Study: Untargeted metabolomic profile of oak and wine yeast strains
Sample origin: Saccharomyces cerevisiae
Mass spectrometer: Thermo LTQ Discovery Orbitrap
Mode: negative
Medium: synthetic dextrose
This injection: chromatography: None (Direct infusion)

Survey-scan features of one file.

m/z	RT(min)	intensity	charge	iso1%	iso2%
317.161	0.06	3.7e4	-	-	-
283.030	0.07	9.4e4	-	-	-
167.044	0.07	8.9e4	-	-	-
359.120	0.07	6.7e4	-	-	-
153.017	0.07	5.9e4	-	-	-
96.961	0.08	4.7e6	-	-	-
307.195	0.08	1.2e6	1	12	3
367.106	0.08	7.5e5	-	-	-
168.028	0.08	1.7e5	-	-	-
337.206	0.08	1.7e5	-	-	-
328.059	0.08	1.6e5	-	-	-
360.971	0.08	1.4e5	-	-	-
323.190	0.08	1.3e5	-	-	-
383.115	0.08	9.7e4	-	-	-
325.126	0.08	9.7e4	-	-	-
294.038	0.08	7.3e4	-	-	-
397.227	0.08	4.8e4	-	-	-
139.008	0.08	3.1e4	-	-	-
276.848	0.09	6.2e4	-	-	-
154.999	0.09	5.6e4	-	-	-
425.259	0.09	4.7e4	-	-	-
238.985	0.09	4.0e4	-	-	-
321.064	0.10	1.3e5	-	-	-
285.010	0.10	1.2e5	-	-	-
378.972	0.10	6.0e4	-	-	-
190.964	0.10	5.6e4	-	-	-
173.010	0.10	3.4e4	-	-	-
96.970	0.10	1.0e6	-	-	-
265.148	0.10	5.7e5	1	14	-
178.964	0.10	1.4e5	-	-	-
118.943	0.10	1.0e5	-	-	-
309.175	0.10	9.3e4	-	-	-
238.892	0.10	9.3e4	-	-	-
129.020	0.10	8.4e4	-	-	-
138.981	0.10	7.8e4	-	-	-
263.476	0.10	6.8e4	-	-	-
313.045	0.10	5.3e4	-	-	-
208.974	0.10	4.8e4	-	-	-
565.049	0.10	3.2e4	-	-	-
293.180	0.11	8.3e5	1	17	-
279.164	0.11	5.8e5	1	15	-
338.989	0.11	3.7e5	-	-	-
259.023	0.11	3.4e5	-	-	-
171.140	0.11	2.9e5	1	18	-
143.047	0.11	1.6e5	-	-	-
143.108	0.11	1.4e5	-	-	-
272.089	0.11	1.4e5	-	-	-
297.244	0.11	1.2e5	-	-	-
265.996	0.11	9.4e4	-	-	-
571.290	0.11	6.8e4	-	-	-
171.007	0.11	6.7e4	-	-	-
426.026	0.11	6.2e4	-	-	-
241.012	0.11	6.1e4	-	-	-
353.201	0.11	5.4e4	-	-	-
301.218	0.11	4.0e4	-	-	-
323.029	0.11	3.6e4	-	-	-
336.860	0.12	1.7e5	-	-	-
184.986	0.12	1.1e5	-	-	-
314.878	0.12	9.2e4	-	-	-
117.037	0.12	7.7e4	-	-	-
330.851	0.12	6.9e4	-	-	-
205.036	0.12	4.6e4	-	-	-
313.239	0.12	4.0e4	-	-	-
479.070	0.12	3.6e4	-	-	-
158.926	0.12	3.5e4	-	-	-
458.940	0.12	3.4e4	-	-	-
358.842	0.12	3.4e4	-	-	-
160.008	0.12	3.3e4	-	-	-
270.253	0.12	3.1e4	-	-	-
271.228	0.13	2.7e5	-	-	-
132.997	0.13	9.3e4	-	-	-
229.012	0.13	9.1e4	-	-	-
191.020	0.13	7.0e4	-	-	-
276.112	0.13	6.5e4	-	-	-
81.954	0.13	5.1e4	-	-	-
302.534	0.13	4.9e4	-	-	-
195.882	0.13	4.1e4	-	-	-
606.076	0.13	3.9e4	-	-	-
267.233	0.13	3.3e4	-	-	-
354.830	0.13	3.2e4	-	-	-
87.549	0.13	2.2e4	-	-	-
96.961	0.14	1.4e7	-	-	-
255.233	0.14	4.1e6	1	15	1
283.265	0.14	3.5e6	1	15	-
194.928	0.14	2.9e6	-	-	-
216.910	0.14	1.9e6	-	-	-
79.958	0.14	1.6e6	-	-	-
227.202	0.14	1.6e6	1	13	-
281.249	0.14	1.2e6	1	17	-
253.218	0.14	6.2e5	1	16	-
194.937	0.14	6.2e5	-	-	-
98.956	0.14	5.9e5	-	-	-
78.959	0.14	3.9e5	-	-	-
199.171	0.14	2.6e5	-	-	-
216.919	0.14	2.4e5	-	-	-
311.169	0.14	1.7e5	-	-	-
218.906	0.14	1.7e5	-	-	-
91.041	0.14	1.4e5	-	-	-
127.052	0.14	1.3e5	-	-	-
223.029	0.14	1.3e5	-	-	-
241.218	0.14	1.2e5	-	-	-
130.088	0.14	1.2e5	-	-	-
97.960	0.14	9.9e4	-	-	-
98.965	0.14	9.6e4	-	-	-
356.990	0.14	8.1e4	-	-	-
297.154	0.14	6.8e4	-	-	-
282.954	0.14	6.0e4	-	-	-
307.079	0.14	5.1e4	-	-	-
472.782	0.14	4.6e4	-	-	-
164.072	0.14	4.5e4	-	-	-
488.755	0.14	4.3e4	-	-	-
254.079	0.14	4.2e4	-	-	-
176.937	0.14	3.4e4	-	-	-
254.904	0.14	3.4e4	-	-	-
299.260	0.15	3.2e5	-	-	-
101.025	0.15	2.7e5	-	-	-
196.924	0.15	2.1e5	-	-	-
352.834	0.15	2.0e5	-	-	-
269.249	0.15	1.9e5	-	-	-
339.200	0.15	1.2e5	-	-	-
368.808	0.15	1.1e5	-	-	-
234.879	0.15	9.3e4	-	-	-
116.072	0.15	9.2e4	-	-	-
299.202	0.15	8.9e4	-	-	-
266.959	0.15	8.7e4	-	-	-
363.111	0.15	8.6e4	-	-	-
269.213	0.15	7.1e4	-	-	-
114.057	0.15	5.8e4	-	-	-
244.014	0.15	4.0e4	-	-	-
175.062	0.15	2.7e4	-	-	-
232.884	0.15	1.4e6	-	-	-
379.069	0.15	4.6e5	1	16	-
113.025	0.15	2.6e5	-	-	-
71.014	0.15	1.4e5	-	-	-
87.009	0.15	9.8e4	-	-	-
119.036	0.15	9.7e4	-	-	-
392.088	0.15	7.7e4	-	-	-
434.930	0.15	7.4e4	-	-	-
272.232	0.15	5.4e4	-	-	-
95.014	0.15	5.1e4	-	-	-
156.927	0.15	4.7e4	-	-	-
275.018	0.15	4.4e4	-	-	-
111.009	0.16	6.0e5	1	8	-
131.083	0.16	4.9e5	-	-	-
404.045	0.16	2.6e5	-	-	-
393.085	0.16	2.5e5	-	-	-
59.014	0.16	1.1e5	-	-	-
378.073	0.16	1.1e5	-	-	-
174.938	0.16	9.1e4	-	-	-
374.816	0.16	6.1e4	-	-	-
234.883	0.16	4.9e4	-	-	-
312.173	0.16	4.1e4	-	-	-
275.125	0.16	3.7e4	-	-	-
145.015	0.16	2.6e4	-	-	-
272.056	0.17	2.5e5	-	-	-
325.185	0.17	2.3e5	1	22	-
125.025	0.17	1.4e5	-	-	-
85.030	0.17	1.2e5	-	-	-
265.012	0.17	1.0e5	-	-	-
115.041	0.17	1.0e5	-	-	-
174.948	0.17	8.4e4	-	-	-
281.970	0.17	6.4e4	-	-	-
300.263	0.17	5.7e4	-	-	-
187.025	0.17	5.5e4	-	-	-
254.959	0.17	5.0e4	-	-	-
495.043	0.17	5.0e4	-	-	-
205.053	0.17	4.5e4	-	-	-
394.946	0.17	3.4e4	-	-	-
265.022	0.17	3.1e4	-	-	-
254.866	0.18	1.3e5	-	-	-
289.034	0.18	7.9e4	-	-	-
280.986	0.18	6.1e4	-	-	-
450.903	0.18	6.0e4	-	-	-
390.790	0.18	5.8e4	-	-	-
206.938	0.18	5.7e4	-	-	-
243.030	0.18	5.6e4	-	-	-
297.047	0.18	4.5e4	-	-	-
216.929	0.18	4.3e4	-	-	-
540.055	0.18	2.9e4	-	-	-
277.024	0.19	4.9e5	-	-	-
168.991	0.19	2.3e5	-	-	-
88.041	0.19	1.2e5	-	-	-
303.952	0.19	1.0e5	-	-	-
335.080	0.19	1.0e5	-	-	-
314.980	0.19	9.8e4	-	-	-
224.948	0.19	7.5e4	-	-	-
118.981	0.19	6.3e4	-	-	-
134.048	0.19	5.0e4	-	-	-
310.013	0.19	4.4e4	-	-	-
113.061	0.19	4.3e4	-	-	-
232.903	0.19	4.0e4	-	-	-
320.067	0.19	3.9e4	-	-	-
157.032	0.19	3.4e4	-	-	-
306.077	0.19	4.8e5	-	-	-
102.057	0.19	4.7e5	-	-	-
132.031	0.19	4.2e5	-	-	-
128.036	0.19	3.8e5	-	-	-
277.034	0.19	2.1e5	-	-	-
134.917	0.19	1.1e5	-	-	-
108.997	0.19	8.8e4	-	-	-
376.945	0.19	8.8e4	-	-	-
326.110	0.19	8.2e4	-	-	-
439.274	0.19	5.6e4	-	-	-
115.004	0.19	4.3e4	-	-	-
281.979	0.19	4.0e4	-	-	-
111.020	0.19	3.2e4	-	-	-
196.889	0.19	2.6e4	-	-	-
146.046	0.20	1.8e6	1	5	-
367.106	0.20	1.4e6	1	13	-
174.089	0.20	4.1e5	-	-	-
366.110	0.20	3.5e5	-	-	-
325.126	0.20	2.4e5	-	-	-
270.840	0.20	8.9e4	-	-	-
188.057	0.20	8.3e4	-	-	-
319.926	0.20	8.2e4	-	-	-
307.086	0.20	7.9e4	-	-	-
173.094	0.20	6.7e4	-	-	-
156.991	0.20	6.1e4	-	-	-
187.043	0.20	5.7e4	-	-	-
321.100	0.20	5.5e4	-	-	-
280.995	0.20	5.1e4	-	-	-
292.822	0.20	4.9e4	-	-	-
266.005	0.20	4.7e4	-	-	-
287.978	0.20	4.5e4	-	-	-
247.064	0.21	1.1e5	-	-	-
174.078	0.21	5.5e4	-	-	-
302.968	0.21	5.2e4	-	-	-
196.937	0.21	3.3e4	-	-	-
246.067	0.21	3.2e4	-	-	-
137.028	0.22	8.2e5	-	-	-
217.012	0.22	3.8e4	-	-	-
195.972	0.22	2.3e4	-	-	-
145.062	0.23	1.4e6	-	-	-
154.063	0.23	1.3e5	-	-	-
118.051	0.23	1.1e5	-	-	-
344.033	0.23	8.8e4	-	-	-
354.152	0.23	6.6e4	-	-	-
104.036	0.23	6.3e4	-	-	-
228.920	0.23	4.5e4	-	-	-
325.934	0.23	4.2e4	-	-	-
677.499	0.23	4.1e4	-	-	-
336.962	0.23	3.2e4	-	-	-
169.987	0.23	3.2e4	-	-	-
359.120	0.23	2.0e5	-	-	-
184.002	0.23	1.9e5	-	-	-
131.036	0.23	4.4e4	-	-	-
196.071	0.23	4.1e4	-	-	-
215.033	0.23	3.3e4	-	-	-
89.025	0.24	2.8e5	-	-	-
161.046	0.24	1.2e5	-	-	-
183.018	0.24	1.0e5	-	-	-
167.044	0.24	8.3e4	-	-	-
179.057	0.25	5.0e5	1	6	-
153.018	0.25	4.9e4	-	-	-
330.864	0.25	2.9e4	-	-	-
283.030	0.26	6.3e4	-	-	-
252.886	0.26	5.0e4	-	-	-
141.017	0.27	5.8e4	-	-	-
316.836	0.27	3.4e4	-	-	-
212.045	0.28	4.1e4	-	-	-
304.957	0.28	4.1e4	-	-	-
268.860	0.28	3.4e4	-	-	-
78.967	0.28	3.0e4	-	-	-
251.098	0.28	4.9e4	-	-	-
76.970	0.29	9.3e5	-	-	-
240.881	0.29	4.7e4	-	-	-
158.971	0.29	3.7e4	-	-	-
274.869	0.29	3.5e4	-	-	-
196.963	0.30	6.3e4	-	-	-
195.880	0.31	6.4e4	-	-	-
188.903	0.31	4.6e4	-	-	-
281.108	0.32	1.2e5	-	-	-
336.818	0.32	4.8e4	-	-	-
132.997	0.32	2.9e4	-	-	-
147.068	0.33	6.3e4	-	-	-
290.842	0.33	4.3e4	-	-	-
211.061	0.33	3.4e4	-	-	-
298.865	0.33	3.3e4	-	-	-
317.024	0.33	2.4e4	-	-	-
316.879	0.34	5.5e4	-	-	-
238.860	0.35	5.9e4	-	-	-
454.792	0.35	2.4e4	-	-	-
354.832	0.36	7.7e4	-	-	-
279.002	0.36	4.6e4	-	-	-
132.937	0.36	4.2e4	-	-	-
256.873	0.36	3.2e4	-	-	-
270.849	0.37	9.3e4	-	-	-
150.948	0.37	6.2e4	-	-	-
154.916	0.37	5.2e4	-	-	-
308.837	0.37	4.3e4	-	-	-
278.852	0.37	3.9e4	-	-	-
94.981	0.38	2.9e6	-	-	-
220.888	0.38	7.4e5	-	-	-
254.875	0.38	1.8e5	-	-	-
342.826	0.38	1.7e5	-	-	-
230.950	0.38	7.0e4	-	-	-
348.826	0.38	5.1e4	-	-	-
344.824	0.38	4.8e4	-	-	-
327.302	0.38	4.6e4	-	-	-
485.704	0.38	4.5e4	-	-	-
699.411	0.38	3.9e4	-	-	-
262.878	0.39	4.9e4	-	-	-
115.017	0.40	1.6e5	-	-	-
145.099	0.40	4.6e4	-	-	-
360.840	0.40	4.3e4	-	-	-
247.054	0.40	4.0e4	-	-	-
322.842	0.40	3.8e4	-	-	-
783.496	0.40	3.1e4	-	-	-
316.600	0.40	2.7e4	-	-	-
195.880	0.41	7.6e4	-	-	-
252.961	0.41	2.8e4	-	-	-
680.411	0.42	4.9e4	-	-	-
328.850	0.42	3.7e4	-	-	-
304.925	0.42	2.3e4	-	-	-
485.782	0.43	4.8e4	-	-	-
94.981	0.44	3.1e6	-	-	-
76.970	0.44	9.7e5	-	-	-
236.862	0.44	2.8e5	-	-	-
157.064	0.44	1.8e5	-	-	-
159.007	0.44	1.7e5	-	-	-
173.105	0.44	1.1e5	-	-	-
358.800	0.44	7.3e4	-	-	-
173.958	0.44	3.7e4	-	-	-
292.859	0.44	3.1e4	-	-	-
174.955	0.44	2.5e4	-	-	-
198.906	0.45	9.4e4	-	-	-
318.901	0.45	7.4e4	-	-	-
205.007	0.45	2.9e4	-	-	-
222.886	0.45	1.2e5	-	-	-
320.844	0.45	1.2e5	-	-	-
338.857	0.45	6.1e4	-	-	-
211.061	0.45	3.6e4	-	-	-
160.950	0.46	3.0e5	-	-	-
116.960	0.46	2.5e5	-	-	-
276.854	0.46	1.5e5	-	-	-
75.963	0.46	2.5e4	-	-	-
308.928	0.47	6.4e4	-	-	-
376.814	0.47	3.7e4	-	-	-
59.050	0.49	1.3e5	-	-	-
196.939	0.49	3.6e4	-	-	-
316.676	0.50	2.4e4	-	-	-
195.873	0.51	5.6e4	-	-	-
382.819	0.51	4.7e4	-	-	-
295.265	0.51	2.8e4	-	-	-
60.993	0.52	7.8e4	-	-	-
317.161	0.52	3.7e4	-	-	-
101.061	0.52	3.2e4	-	-	-
256.873	0.53	4.1e4	-	-	-
381.232	0.54	4.0e4	-	-	-
276.980	0.54	3.5e4	-	-	-
197.086	0.54	2.2e4	-	-	-
699.527	0.54	4.6e4	-	-	-
399.838	0.54	3.3e4	-	-	-
94.981	0.55	2.7e6	-	-	-
294.897	0.55	3.6e4	-	-	-
178.963	0.56	3.4e4	-	-	-
220.981	0.57	4.1e4	-	-	-
311.296	0.58	4.4e4	-	-	-
250.907	0.58	4.3e4	-	-	-
322.884	0.60	3.9e4	-	-	-
129.093	0.60	2.5e4	-	-	-
195.879	0.62	6.3e4	-	-	-
317.160	0.62	4.2e4	-	-	-
316.897	0.62	3.0e4	-	-	-
252.961	0.63	3.2e4	-	-	-
298.865	0.66	2.8e4	-	-	-
316.570	0.66	1.9e4	-	-	-
162.961	0.67	3.0e4	-	-	-
300.905	0.67	2.8e4	-	-	-
198.955	0.72	2.1e4	-	-	-
94.981	0.72	2.8e6	-	-	-
